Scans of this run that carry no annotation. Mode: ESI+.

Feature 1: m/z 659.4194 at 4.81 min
strong (>30%): 171.1367 659.4181
medium (5-30%): 172.1386 133.0852 189.1129 177.1108 145.0875 239.1494
weak (<5%): 89.0598 221.1361

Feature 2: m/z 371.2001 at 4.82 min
strong (>30%): 371.1995
medium (5-30%): 255.1162 171.1390 277.1316
weak (<5%): 207.0540 299.1383 233.1003 351.1366 307.1057 233.0741

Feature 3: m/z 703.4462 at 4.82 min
strong (>30%): 171.1374 703.4481
medium (5-30%): 133.0853 189.1113 177.1116 233.1382 239.1509 172.1376 89.0607 195.1203

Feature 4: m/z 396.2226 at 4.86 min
strong (>30%): 396.2185 171.1368
medium (5-30%): 133.0860 127.1145 232.9383 194.1145 394.2435 393.7265 278.1288 362.8162

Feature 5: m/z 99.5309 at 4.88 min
strong (>30%): 79.0187 88.0242 97.0266 80.9914

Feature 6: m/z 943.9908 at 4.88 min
strong (>30%): 943.9917
medium (5-30%): 940.6393
weak (<5%): 941.6608 451.5009 941.4843 147.1075 103.0788 507.8413 899.1600 663.3541

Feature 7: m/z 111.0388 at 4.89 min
strong (>30%): 88.0249 100.0320 99.0119 79.0182 74.9747 75.0081

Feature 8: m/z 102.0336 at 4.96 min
strong (>30%): 88.0241 79.0174 84.9613 100.0291
medium (5-30%): 88.1034

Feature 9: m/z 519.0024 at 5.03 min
strong (>30%): 507.4999 498.4923
medium (5-30%): 433.9393 133.0850 95.0098 517.2913 309.1336 515.8232 236.9597 246.1105

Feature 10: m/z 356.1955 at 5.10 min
strong (>30%): 356.1957 199.1672
medium (5-30%): 245.0657 334.1817 259.1313 220.0887 307.1050 279.1324 285.9054 331.1799

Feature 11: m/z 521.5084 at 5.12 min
strong (>30%): 507.5009 498.4898 519.3180 507.9967
medium (5-30%): 103.0757 175.1371 308.8403 400.1747 270.8415 441.2481

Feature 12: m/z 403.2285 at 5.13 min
strong (>30%): 403.2339 199.1692 401.2381
medium (5-30%): 236.9268 347.6628 155.1306 319.1167 180.0879 279.8877 396.7138

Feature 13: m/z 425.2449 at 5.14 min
strong (>30%): 425.2464 199.1670 200.1757 423.2373
medium (5-30%): 131.1110 212.0629 307.1089 277.0995 422.7439 263.8701

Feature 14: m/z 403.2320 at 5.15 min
strong (>30%): 401.2473 403.2265
medium (5-30%): 400.7278 329.1743 298.2440 199.1713 349.8922 387.1988
weak (<5%): 340.8693 133.0854

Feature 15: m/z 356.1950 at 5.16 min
strong (>30%): 356.1938
medium (5-30%): 199.1692 334.1791 270.1200 270.1434 308.9091 281.1504 259.1338 249.1074 204.0810

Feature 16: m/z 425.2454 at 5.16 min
strong (>30%): 425.2446 199.1680
medium (5-30%): 317.2377 422.7400 423.2279 422.2506 81.0304 165.0948 302.3585 134.0865

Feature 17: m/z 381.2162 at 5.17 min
strong (>30%): 199.1688 381.2149
medium (5-30%): 155.1413 379.2082 189.0030 304.6850 343.1713 201.1662 276.0152 109.1029

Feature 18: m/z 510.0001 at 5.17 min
strong (>30%): 507.4967 498.4918
medium (5-30%): 509.9983 395.4791 199.1675 200.1723 507.9920 95.0144 290.8986 89.0628

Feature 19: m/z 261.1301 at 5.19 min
strong (>30%): 261.1300
medium (5-30%): 231.1344 106.9618 242.9805 259.1136
weak (<5%): 184.0964 241.9474 166.8265

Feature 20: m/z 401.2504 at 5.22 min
strong (>30%): 401.2503
medium (5-30%): 314.1484
weak (<5%): 199.1703 155.1409 270.1227 301.1621 277.1298 224.0899 145.0824 383.1830

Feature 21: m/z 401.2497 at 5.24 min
strong (>30%): 401.2506
weak (<5%): 155.1408 217.0578 333.1356 303.1610 263.0831 248.1080 199.1661 338.8943 154.0577

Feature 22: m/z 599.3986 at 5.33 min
strong (>30%): 199.1683 599.3991
medium (5-30%): 133.0840 189.1118 200.1751 145.0875 177.1118
weak (<5%): 396.1566 550.3014 233.1363

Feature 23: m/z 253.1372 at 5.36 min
strong (>30%): 253.1375 176.0703
medium (5-30%): 199.1690 219.0544 234.9506 207.0546 123.0391
weak (<5%): 200.1776 233.0680 95.0853

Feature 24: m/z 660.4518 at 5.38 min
strong (>30%): 199.1684 660.4512 643.4235
medium (5-30%): 644.4313 133.0861 200.1701 189.1115
weak (<5%): 145.0860 395.1580 363.2043

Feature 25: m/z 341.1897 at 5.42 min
strong (>30%): 341.1875
medium (5-30%): 199.1694 211.0902 233.1082 189.0746 255.1167
weak (<5%): 190.9535 307.1033 237.0596 289.0995

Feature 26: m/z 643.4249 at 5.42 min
strong (>30%): 199.1685 643.4280
medium (5-30%): 200.1718 133.0856 145.0892 239.1460 89.0620 295.1703 449.3129
weak (<5%): 177.1175

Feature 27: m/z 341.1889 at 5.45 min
strong (>30%): 341.1890
medium (5-30%): 199.1705 211.0919 167.0674 102.0564 244.1253 323.1218 280.2639 220.0997 189.0817

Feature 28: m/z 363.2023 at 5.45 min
strong (>30%): 363.2029
medium (5-30%): 359.1409 167.0672 323.1265 189.0776 341.1292 199.1699 190.9499 211.0900 172.9415

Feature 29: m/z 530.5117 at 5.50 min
strong (>30%): 507.5007 451.4896 471.2843 370.8329 495.2854 464.7876 434.9441 298.1082
medium (5-30%): 433.9444 498.5004

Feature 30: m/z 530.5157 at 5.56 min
strong (>30%): 507.4896 527.3330 375.2080 357.2484 103.0748 491.3140 527.8276 499.4914 133.0866 489.5731

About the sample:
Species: Homo sapiens
MS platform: maXis
Study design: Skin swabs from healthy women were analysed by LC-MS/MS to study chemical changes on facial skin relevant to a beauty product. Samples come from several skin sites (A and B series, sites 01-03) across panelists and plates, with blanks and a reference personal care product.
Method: C18 reverse phase, ESI positive, maXis
Extract: ethanol-water 1:1
Material: facial skin swab
Clinical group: healthy
Study: Shiseido skin samples
Keywords: skin, beauty products
